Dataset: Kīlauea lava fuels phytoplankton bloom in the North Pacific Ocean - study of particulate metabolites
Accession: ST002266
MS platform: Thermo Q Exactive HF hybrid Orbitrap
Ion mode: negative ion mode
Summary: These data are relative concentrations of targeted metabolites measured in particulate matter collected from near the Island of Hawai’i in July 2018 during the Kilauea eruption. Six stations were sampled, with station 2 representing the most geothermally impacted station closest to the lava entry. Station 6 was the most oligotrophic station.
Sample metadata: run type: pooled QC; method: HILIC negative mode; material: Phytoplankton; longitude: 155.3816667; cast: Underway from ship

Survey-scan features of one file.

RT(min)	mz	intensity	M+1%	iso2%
0.06	60.1038	1.1e5	-	-
0.07	208.0438	3.3e5	-	-
0.07	244.0650	2.1e5	-	-
0.07	225.0462	1.4e5	-	-
0.07	142.9964	1.2e5	-	-
0.07	211.2822	1.2e5	-	-
0.07	135.0351	8.8e4	-	-
0.07	197.0148	6.7e4	-	-
0.07	91.0416	6.5e4	-	-
0.07	60.0270	6.0e4	-	-
0.07	750.7454	5.7e4	-	-
0.07	64.9690	4.8e4	-	-
0.09	115.0390	3.3e5	-	-
0.09	87.0076	2.9e5	-	-
0.09	100.0029	2.5e5	-	-
0.09	94.0287	2.4e5	-	-
0.09	114.0186	1.9e5	-	-
0.09	99.0076	1.9e5	-	-
0.09	164.0827	1.7e5	-	-
0.09	96.9106	1.5e5	-	-
0.09	94.9127	1.4e5	-	-
0.09	111.0440	1.2e5	-	-
0.09	139.0027	9.7e4	-	-
0.09	68.9945	9.5e4	-	-
0.09	97.0284	8.8e4	-	-
0.14	92.0494	3.2e5	-	-
0.14	178.8435	2.9e5	-	-
0.14	198.0227	1.4e5	-	-
0.14	98.9548	9.3e4	-	-
0.14	196.8853	8.1e4	-	-
0.16	292.8371	3.3e5	-	-
0.16	328.0169	2.0e5	-	-
0.16	256.8470	1.2e5	-	-
0.16	250.1451	1.0e5	-	-
0.16	88.0027	9.5e4	-	-
0.16	99.0441	6.5e4	-	-
0.17	227.8092	1.9e5	-	-
0.17	372.8088	1.8e5	-	-
0.17	89.0233	1.1e5	-	-
0.17	473.2837	9.1e4	-	-
0.19	91.0210	2.6e5	-	-
0.19	115.0026	1.5e5	-	-
0.19	151.0393	6.8e4	-	-
0.20	196.9029	2.0e5	-	-
0.20	212.8727	1.1e5	-	-
0.20	134.8642	9.2e4	-	-
0.20	107.0491	6.7e4	-	-
0.22	192.9110	2.3e5	-	-
0.22	169.8333	1.3e5	-	-
0.22	224.0385	1.0e5	-	-
0.22	125.8990	7.3e4	-	-
0.24	273.8836	1.0e5	-	-
0.25	60.9475	2.1e5	-	-
0.25	60.9567	2.1e5	-	-
0.27	61.0359	2.1e5	-	-
0.27	283.6292	1.1e5	-	-
0.29	148.1124	1.1e5	-	-
0.30	176.8947	1.1e5	-	-
0.30	115.0026	8.9e4	-	-
0.32	268.0716	1.1e5	-	-
0.32	60.9742	9.9e4	-	-
0.32	233.1545	7.9e4	-	-
0.33	102.0549	1.2e5	-	-
0.33	112.9846	8.3e4	-	-
0.33	143.0705	6.3e4	-	-
0.35	61.0036	1.3e5	-	-
0.35	162.8928	9.2e4	-	-
0.37	61.0169	2.6e5	-	-
0.37	60.9673	1.6e5	-	-
0.37	280.2649	1.3e5	-	-
0.37	167.8360	1.1e5	-	-
0.38	240.8709	1.8e5	-	-
0.38	227.8035	1.2e5	-	-
0.38	256.0860	8.6e4	-	-
0.38	143.9148	8.2e4	-	-
0.40	132.0558	1.3e5	-	-
0.42	168.0495	2.3e5	-	-
0.42	311.1693	1.0e5	-	-
0.42	281.2490	8.6e4	-	-
0.43	107.0352	1.6e5	-	-
0.43	164.0347	8.9e4	-	-
0.43	129.0547	6.3e4	-	-
0.45	234.8721	1.2e5	-	-
0.47	233.1546	8.7e4	-	-
0.53	226.1086	6.0e4	-	-
0.56	60.8694	2.6e5	-	-
0.56	60.9744	1.1e5	-	-
0.58	61.0270	2.0e5	-	-
0.58	227.7968	1.4e5	-	-
0.61	60.8694	3.3e5	-	-
0.61	72.9919	9.2e4	-	-
0.61	157.0116	6.2e4	-	-
0.63	61.0046	1.5e5	-	-
0.63	237.8714	1.3e5	-	-
0.63	61.0096	1.2e5	-	-
0.63	132.0558	9.5e4	-	-
0.64	206.0465	9.8e4	-	-
0.64	366.0358	8.0e4	-	-
0.66	227.7932	1.5e5	-	-
0.67	92.0243	9.8e4	-	-
0.67	129.0911	8.3e4	-	-
0.67	281.2491	7.1e4	-	-
0.67	238.1088	7.1e4	-	-
0.69	61.0361	1.2e5	-	-
0.71	222.9697	8.0e4	-	-
0.71	72.9919	8.0e4	-	-
0.72	226.1085	6.8e4	-	-
0.74	91.0290	1.2e5	-	-
0.74	137.0261	5.6e4	-	-
0.74	273.0760	5.6e4	-	-
0.77	238.8700	1.5e5	-	-
0.79	107.0352	3.1e5	-	-
0.79	273.8835	7.8e4	-	-
0.80	227.7893	1.2e5	-	-
0.83	233.1545	1.0e5	-	-
0.83	60.9743	9.3e4	-	-
0.83	128.0344	6.0e4	-	-
0.83	129.0547	5.0e4	-	-
0.85	426.8386	6.4e4	-	-
0.86	366.0355	8.9e4	-	-
0.86	325.1847	7.9e4	-	-
0.88	61.0044	1.2e5	-	-
0.88	235.9538	1.1e5	-	-
0.88	169.8334	7.1e4	-	-
0.90	60.9669	1.5e5	-	-
0.91	132.8670	1.1e5	-	-
0.91	164.0347	9.0e4	-	-
0.91	115.0390	8.1e4	-	-
0.91	60.9779	8.0e4	-	-
0.91	156.9433	5.7e4	-	-
0.93	206.1630	6.9e4	-	-
0.96	148.1124	7.9e4	-	-
0.96	222.9697	7.2e4	-	-
0.97	117.0911	1.1e5	-	-
0.99	227.7831	1.4e5	-	-
1.01	132.0558	2.6e5	-	-
1.01	120.0557	2.5e5	-	-
1.01	61.0270	1.9e5	-	-
1.01	60.9672	1.4e5	-	-
1.01	256.0862	1.0e5	-	-
1.02	211.2817	9.1e4	-	-
1.04	109.0397	2.8e5	-	-
1.04	101.0233	7.3e4	-	-
1.05	250.1452	1.2e5	-	-
1.05	206.0464	1.1e5	-	-
1.07	60.9796	1.1e5	-	-
1.07	337.3315	7.5e4	-	-
1.07	239.8710	6.7e4	-	-
1.08	246.0577	7.1e4	-	-
1.08	165.0187	6.1e4	-	-
1.10	210.9316	1.0e5	-	-
1.10	117.0183	1.0e5	-	-
1.12	281.2489	8.6e4	-	-
1.15	61.0095	1.2e5	-	-
1.15	129.0912	7.6e4	-	-
1.16	226.1085	5.6e4	-	-
1.18	136.8908	5.7e4	-	-
1.19	89.0233	9.4e4	-	-
1.19	238.1087	9.2e4	-	-
1.19	72.9919	9.0e4	-	-
1.19	338.9098	7.3e4	-	-
1.21	232.9247	1.8e5	-	-
1.21	562.8756	7.2e4	-	-
1.23	61.0170	2.0e5	-	-
1.23	411.0903	9.4e4	-	-
1.24	310.9025	8.3e4	-	-
1.26	61.0270	1.9e5	-	-
1.26	60.9671	1.0e5	-	-
1.27	61.9981	1.3e5	-	-
1.27	234.8722	1.2e5	-	-
1.27	60.9785	9.3e4	-	-
1.27	115.0391	7.5e4	-	-
1.27	212.8727	6.4e4	-	-
1.27	176.8946	4.6e4	-	-
1.30	60.9475	1.9e5	-	-
1.30	84.0079	1.2e5	-	-
1.30	211.2818	8.0e4	-	-
1.33	98.0236	1.1e5	-	-
1.33	194.9396	1.1e5	-	-
1.33	473.2835	1.1e5	-	-
1.33	426.8393	7.1e4	-	-
1.33	355.0987	6.3e4	-	-
1.35	61.0024	1.8e5	-	-
1.35	366.0358	1.2e5	-	-
1.35	292.8919	1.1e5	-	-
1.37	173.9569	1.5e5	-	-
1.37	233.1544	7.5e4	-	-
1.37	238.1086	7.5e4	-	-
1.38	174.9542	1.1e5	-	-
1.38	346.8720	8.9e4	-	-
1.38	212.9375	6.9e4	-	-
1.40	278.1560	1.9e5	-	-
1.41	264.1405	2.6e5	-	-
1.46	199.0537	2.3e5	-	-
1.46	765.4841	1.4e5	-	-
1.46	311.1691	1.2e5	-	-
1.46	275.1328	1.0e5	-	-
1.46	563.1286	9.4e4	-	-
1.46	115.0390	7.0e4	-	-
1.48	317.1398	2.4e5	-	-
1.48	401.0287	1.6e5	-	-
1.48	235.1213	1.6e5	-	-
1.48	737.4531	9.7e4	-	-
1.48	136.8908	7.2e4	-	-
1.49	226.0070	2.5e5	-	-
1.49	227.0056	2.0e5	-	-
1.49	265.1483	1.6e5	-	-
1.49	132.8670	7.5e4	-	-
1.49	86.0236	6.7e4	-	-
1.51	255.0464	2.1e5	-	-
1.51	325.1848	9.0e4	-	-
1.52	201.0692	8.8e4	-	-
1.52	237.8713	8.7e4	-	-
1.54	320.9440	1.5e5	-	-
1.54	281.2488	7.4e4	-	-
1.56	194.0614	2.4e5	-	-
1.56	322.9422	2.0e5	-	-
1.56	279.1606	1.3e5	-	-
1.56	165.0402	9.9e4	-	-
1.56	256.0862	9.2e4	-	-
1.56	176.8946	5.2e4	-	-
1.57	363.0188	1.3e5	-	-
1.57	305.0822	9.7e4	-	-
1.57	359.2233	8.7e4	-	-
1.59	371.0776	9.8e4	-	-
1.60	338.2389	2.6e5	-	-
1.60	267.1971	2.2e5	-	-
1.60	225.1860	1.9e5	-	-
1.60	400.8528	1.8e5	-	-
1.60	213.1860	1.3e5	-	-
1.60	233.1546	1.0e5	-	-
1.60	236.1056	9.5e4	-	-
1.60	72.9919	9.4e4	-	-
1.60	129.0910	7.8e4	-	-
1.60	317.2130	7.2e4	-	-
1.60	101.0233	6.7e4	-	-
1.60	135.0350	6.5e4	-	-
1.62	309.1716	2.1e5	-	-
1.62	205.0502	1.1e5	-	-
1.62	221.1544	9.1e4	-	-
1.63	60.9566	2.0e5	-	-
1.63	269.2125	1.5e5	-	-
1.63	89.0232	8.3e4	-	-
1.65	291.1242	1.9e5	-	-
1.65	241.1808	1.8e5	-	-
1.65	185.1542	1.8e5	-	-
1.65	60.9666	1.2e5	-	-
1.65	331.1921	1.1e5	-	-
1.65	309.2079	8.6e4	-	-
1.65	346.8720	8.5e4	-	-
1.65	337.2392	8.0e4	-	-
1.65	307.1920	7.9e4	-	-
1.65	201.1491	5.9e4	-	-
1.67	333.2077	2.0e5	30	-
1.67	401.0881	1.8e5	-	-
1.67	162.9817	1.6e5	-	-
1.67	163.0608	1.0e5	-	-
1.67	212.8726	5.9e4	-	-
1.68	61.0359	1.5e5	-	-
1.68	292.8919	1.1e5	-	-
1.68	250.1451	9.9e4	-	-
1.70	60.9474	1.9e5	-	-
1.70	209.1545	1.3e5	-	-
1.70	562.8746	1.1e5	-	-
1.70	211.2815	6.8e4	-	-
1.71	253.1448	2.6e5	-	-
1.73	354.2337	1.1e5	-	-
1.73	349.2026	1.1e5	-	-
1.73	348.8695	9.0e4	-	-
1.73	285.2076	8.7e4	-	-
1.73	310.9025	7.8e4	-	-
1.74	280.2649	1.2e5	-	-
1.74	60.9741	1.1e5	-	-
1.76	173.1177	1.8e5	-	-
1.76	165.0401	1.5e5	-	-
1.76	60.9572	1.4e5	-	-
1.78	194.0433	1.1e5	-	-
1.78	370.2287	8.3e4	-	-
1.79	125.8990	1.1e5	-	-
1.79	117.0910	8.9e4	-	-
1.79	117.0183	6.8e4	-	-
1.81	123.9011	2.4e5	-	-
1.81	227.7700	1.3e5	-	-
1.81	177.0915	1.1e5	-	-
1.83	305.0824	1.2e5	-	-
1.83	329.2339	9.5e4	-	-
1.83	210.9316	8.4e4	-	-
1.83	363.0188	6.6e4	-	-
1.86	479.7914	2.4e5	-	-
1.86	183.1023	1.4e5	-	-
1.86	60.9790	1.3e5	-	-
1.86	351.2182	9.3e4	-	-
1.86	250.1451	8.0e4	-	-
1.89	394.9461	1.6e5	-	-
1.89	60.9667	1.5e5	-	-
1.89	255.9344	9.8e4	-	-
1.89	60.9797	9.1e4	-	-
1.89	237.8714	8.1e4	-	-
1.91	61.0169	2.8e5	-	-
1.91	61.0270	1.8e5	-	-
1.91	254.9361	1.3e5	-	-
1.91	81.0446	7.1e4	-	-
1.92	249.9703	3.0e5	-	-
1.92	193.5512	2.9e5	-	-
1.92	143.1069	2.5e5	-	-
1.92	277.1561	2.1e5	-	-
1.92	61.0093	1.0e5	-	-
1.92	238.1087	9.1e4	-	-
1.94	60.8694	3.3e5	-	-
1.94	109.0397	2.8e5	-	-
1.94	82.0399	2.0e5	-	-
1.94	562.8745	1.2e5	-	-
1.94	79.9562	9.0e4	-	-
1.94	95.0239	8.3e4	-	-
1.94	86.0235	8.1e4	-	-
1.94	87.0076	7.5e4	-	-
1.95	268.0714	9.3e4	-	-
1.95	338.9097	9.2e4	-	-
1.97	165.0186	9.3e4	-	-
1.97	238.8701	7.0e4	-	-
1.97	226.1084	6.9e4	-	-
1.99	214.0811	2.7e5	-	-
1.99	243.1715	2.5e5	-	-
1.99	210.9316	6.7e4	-	-
2.00	185.0272	1.8e5	-	-
2.00	314.2090	1.1e5	-	-
2.00	348.8699	6.8e4	-	-
2.02	171.1020	1.7e5	-	-
2.05	109.0396	8.8e4	-	-
2.07	61.0042	1.5e5	-	-
2.07	145.0861	1.2e5	-	-
2.08	261.1278	1.1e5	-	-
2.08	98.0236	9.7e4	-	-
2.08	112.9846	8.8e4	-	-
2.08	250.1451	7.8e4	-	-
2.08	137.0266	7.2e4	-	-
2.10	233.1545	9.2e4	-	-
2.10	124.9904	8.8e4	-	-
2.10	238.1088	7.8e4	-	-
2.10	196.9025	6.3e4	-	-
2.11	188.9511	2.4e5	-	-
2.11	310.9025	6.2e4	-	-
2.13	411.0901	1.1e5	-	-
2.14	227.7668	1.3e5	-	-
2.14	311.1691	9.6e4	-	-
2.14	125.8990	7.3e4	-	-
2.16	199.0065	2.7e5	-	-
2.16	346.8721	1.1e5	-	-
2.16	280.2648	1.0e5	-	-
2.16	211.2816	8.4e4	-	-
2.18	154.0865	2.4e5	-	-
2.18	138.0187	1.3e5	-	-
2.18	187.1335	1.3e5	-	-
2.18	283.6293	9.4e4	-	-
2.18	366.0355	7.8e4	-	-
2.18	117.0183	6.8e4	-	-
2.19	180.0330	2.6e5	-	-
2.19	60.9744	1.2e5	-	-
2.19	129.0547	1.0e5	-	-
2.19	212.8725	9.1e4	-	-
2.19	157.0116	7.6e4	-	-
2.21	229.1556	2.1e5	-	-
2.21	330.2039	1.4e5	-	-
2.21	239.1130	6.6e4	-	-
2.22	137.9396	1.1e5	-	-
2.22	157.0499	8.6e4	-	-
2.22	148.1123	7.6e4	-	-
2.22	87.0076	7.5e4	-	-
2.24	92.0205	2.7e5	-	-
2.24	93.0002	2.0e5	-	-
2.24	170.0817	9.2e4	-	-
2.26	92.0494	2.0e5	-	-
2.26	300.1932	2.0e5	-	-
2.26	371.2305	1.8e5	-	-
2.26	127.0503	1.2e5	-	-
2.26	401.2407	1.1e5	-	-
2.27	620.9938	2.9e5	-	-
2.27	136.8908	7.5e4	-	-
2.29	201.1242	1.9e5	-	-
2.29	115.0390	1.2e5	-	-
2.29	226.1084	1.1e5	-	-
2.29	159.1020	8.2e4	-	-
2.30	169.0080	3.0e5	-	-
2.30	103.0390	2.1e5	-	-
2.30	61.0270	1.9e5	-	-
2.30	140.0708	6.6e4	-	-
2.32	90.9702	2.8e5	-	-
2.32	234.8722	1.0e5	-	-
2.32	242.8733	8.0e4	-	-
2.33	238.8701	1.7e5	-	-
2.35	132.9835	7.8e4	-	-
2.38	348.8699	1.1e5	-	-
2.38	222.9698	8.8e4	-	-
2.40	102.0550	1.3e5	-	-
2.41	237.8713	1.1e5	-	-
2.41	394.9430	7.9e4	-	-
2.41	117.0910	7.6e4	-	-
2.43	107.0352	2.9e5	-	-
2.43	109.0397	1.6e5	-	-
2.43	60.9738	1.1e5	-	-
